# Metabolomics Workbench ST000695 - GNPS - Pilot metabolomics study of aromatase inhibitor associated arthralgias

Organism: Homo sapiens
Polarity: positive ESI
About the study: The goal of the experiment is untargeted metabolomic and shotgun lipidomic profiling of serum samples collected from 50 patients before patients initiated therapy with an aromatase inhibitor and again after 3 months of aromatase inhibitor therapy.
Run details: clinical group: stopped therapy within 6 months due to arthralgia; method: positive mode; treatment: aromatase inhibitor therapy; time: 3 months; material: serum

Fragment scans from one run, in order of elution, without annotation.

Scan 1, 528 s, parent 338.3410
69.0728 / 5%
101.0570 / 5%
116.9607 / 4%
156.0908 / 6%
163.1468 / 5%
195.0362 / 18%
280.0923 / 10%
303.1591 / 6%
303.2635 / 4%
303.3053 / 11%
321.2305 / 18%
321.2919 / 7%
321.3102 / 27%
338.3394 / 100%

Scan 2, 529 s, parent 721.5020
59.0632 / 5%
184.0739 / 2%
337.3257 / 1%
424.3372 / 2%
574.4908 / 2%
580.5393 / 9%
580.5558 / 2%
721.5062 / 100%

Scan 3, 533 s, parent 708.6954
59.0625 / 11%
263.2354 / 2%
409.3297 / 2%
411.3460 / 30%
437.3638 / 9%
463.3731 / 6%
465.3843 / 2%
491.4074 / 30%
519.4373 / 26%
547.4760 / 7%
551.3293 / 2%
632.6333 / 3%
667.2355 / 4%
708.6893 / 100%

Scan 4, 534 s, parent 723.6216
59.0626 / 14%
706.4991 / 16%
721.2926 / 1%
723.6218 / 100%

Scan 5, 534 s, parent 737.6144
59.0646 / 5%
264.2679 / 3%
449.2956 / 2%
452.2816 / 1%
620.6324 / 7%
632.6319 / 5%
638.6328 / 15%
650.6462 / 3%
702.5669 / 1%
702.5915 / 5%
720.5420 / 1%
720.5789 / 3%
720.6140 / 1%
737.6198 / 100%

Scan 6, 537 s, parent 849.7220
59.0638 / 6%
184.0728 / 4%
472.0552 / 4%
655.6506 / 11%
672.6160 / 17%
672.6390 / 7%
673.6240 / 4%
724.3508 / 2%
784.4379 / 2%
790.4954 / 3%
790.5688 / 2%
790.6055 / 6%
790.6640 / 2%
849.7326 / 100%

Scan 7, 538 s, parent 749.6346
59.0631 / 7%
264.2685 / 23%
614.6233 / 7%
632.6329 / 100%
650.6450 / 31%
749.6303 / 77%

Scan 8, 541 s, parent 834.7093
184.0723 / 7%
521.4526 / 11%
535.4330 / 15%
537.4511 / 14%
547.4744 / 12%
549.4836 / 12%
561.4474 / 12%
563.4633 / 14%
575.5045 / 7%
589.4815 / 10%
617.5093 / 7%
775.5607 / 7%
817.6849 / 18%
834.7103 / 100%

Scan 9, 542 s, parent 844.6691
116.9678 / 3%
184.0727 / 7%
195.0358 / 57%
632.6317 / 3%
786.5933 / 18%
844.6714 / 100%

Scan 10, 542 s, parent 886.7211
184.0745 / 10%
195.0358 / 29%
237.0822 / 56%
253.0883 / 9%
573.4808 / 9%
575.5049 / 11%
589.4824 / 100%
591.4965 / 19%
599.5019 / 39%
615.4958 / 14%
724.7107 / 12%
828.6770 / 31%
851.7122 / 9%
869.7324 / 24%

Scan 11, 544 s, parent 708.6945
59.0631 / 11%
409.3309 / 2%
411.3449 / 4%
435.3448 / 7%
437.3611 / 3%
463.3763 / 1%
491.4060 / 1%
521.4525 / 1%
549.4861 / 13%
575.5001 / 3%
603.5310 / 1%
632.6309 / 3%
650.6432 / 1%
708.6934 / 100%

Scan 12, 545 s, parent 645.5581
121.1072 / 5%
161.1382 / 6%
195.0351 / 15%
253.0801 / 8%
253.0940 / 12%
367.3313 / 5%
369.3525 / 100%
645.5528 / 74%

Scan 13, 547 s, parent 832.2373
184.0732 / 7%
221.0824 / 4%
281.0506 / 6%
295.1028 / 2%
299.0634 / 1%
341.0141 / 2%
355.0699 / 23%
415.0356 / 2%
429.0890 / 4%
503.1035 / 4%
577.1205 / 1%
600.5056 / 3%
773.4830 / 2%
832.2352 / 100%

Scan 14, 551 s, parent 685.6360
411.3462 / 35%
412.3498 / 46%
439.3792 / 32%
440.3821 / 59%
467.4086 / 44%
468.4117 / 100%
495.4391 / 12%
496.4417 / 32%
523.4696 / 10%
524.4731 / 28%
552.5055 / 10%

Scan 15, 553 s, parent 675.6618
360.3522 / 91%
640.6279 / 100%
658.6392 / 5%
675.6647 / 25%

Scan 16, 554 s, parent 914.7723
116.9676 / 8%
195.0352 / 100%
196.0381 / 14%
575.5048 / 10%
597.5032 / 8%
601.5135 / 9%
616.5110 / 15%
617.5007 / 12%
623.4982 / 13%
720.5738 / 23%
856.7165 / 79%
879.7346 / 92%
897.7474 / 11%
914.7678 / 83%

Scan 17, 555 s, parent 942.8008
89.0615 / 1%
184.0736 / 19%
195.0355 / 7%
254.0922 / 2%
669.4894 / 1%
748.5972 / 3%
748.6201 / 4%
879.7344 / 6%
882.5455 / 6%
883.6107 / 3%
884.7060 / 3%
907.7773 / 11%
907.8341 / 6%
942.7968 / 100%

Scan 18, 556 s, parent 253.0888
59.0632 / 44%
116.9684 / 67%
134.9793 / 6%
195.0362 / 100%
253.0905 / 13%

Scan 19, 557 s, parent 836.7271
491.4055 / 3%
521.4454 / 3%
523.4735 / 11%
537.4465 / 18%
549.4837 / 21%
551.4988 / 3%
563.4641 / 31%
565.4821 / 12%
577.5098 / 4%
591.4949 / 16%
619.5259 / 3%
819.6472 / 3%
819.7086 / 8%
836.7270 / 100%

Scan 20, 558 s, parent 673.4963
358.3400 / 23%
638.6152 / 100%

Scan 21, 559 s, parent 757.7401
83.0865 / 1%
100.1135 / 23%
184.0731 / 3%
337.2419 / 6%
338.2466 / 3%
355.2523 / 1%
356.2609 / 1%
397.2893 / 1%
398.2931 / 2%
696.5947 / 1%
697.5856 / 15%
757.7403 / 100%

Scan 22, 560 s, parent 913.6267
116.9695 / 6%
195.0361 / 100%
591.4972 / 5%
602.5222 / 4%
616.5046 / 6%
878.7224 / 5%
896.7426 / 12%

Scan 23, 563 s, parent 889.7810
575.5027 / 49%
576.5056 / 92%
589.4827 / 40%
590.4843 / 73%
591.4968 / 43%
592.5004 / 86%
601.5170 / 19%
602.5208 / 40%
604.5349 / 5%
615.4976 / 44%
616.5011 / 100%
617.5141 / 6%
618.5154 / 13%
872.7398 / 70%

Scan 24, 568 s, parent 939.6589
116.9693 / 5%
195.0356 / 83%
881.7160 / 18%
922.7570 / 9%
939.6585 / 100%

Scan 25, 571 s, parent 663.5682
215.1753 / 5%
277.2178 / 10%
295.2280 / 28%
369.3541 / 100%
551.3304 / 7%
607.3855 / 10%
663.5656 / 73%

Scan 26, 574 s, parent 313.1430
91.0556 / 68%
149.0242 / 100%
205.0826 / 20%
296.1974 / 14%
296.2265 / 7%

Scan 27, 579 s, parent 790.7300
491.4091 / 34%
493.4248 / 100%
517.4241 / 9%
519.4405 / 73%
521.4540 / 5%
545.4552 / 20%
547.4713 / 20%
573.4875 / 72%
575.5027 / 11%
601.5182 / 34%
773.6606 / 16%

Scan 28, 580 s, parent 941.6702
116.9702 / 4%
195.0366 / 75%
821.6545 / 3%
924.7722 / 5%
941.6803 / 100%

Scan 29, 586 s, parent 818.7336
518.4262 / 24%
519.4344 / 51%
520.4427 / 84%
521.4474 / 100%
522.4581 / 52%
523.4614 / 48%
545.4487 / 21%
546.4576 / 22%
547.4624 / 28%
573.4794 / 26%
575.4929 / 22%
600.5043 / 48%
601.5085 / 82%
801.6826 / 82%

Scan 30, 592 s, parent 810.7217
59.0616 / 7%
184.0725 / 46%
493.4286 / 15%
495.4386 / 9%
519.4408 / 10%
521.4529 / 28%
523.4709 / 5%
547.4744 / 12%
549.4869 / 9%
551.4822 / 9%
551.5055 / 19%
575.4964 / 15%
751.5171 / 9%
810.7211 / 100%
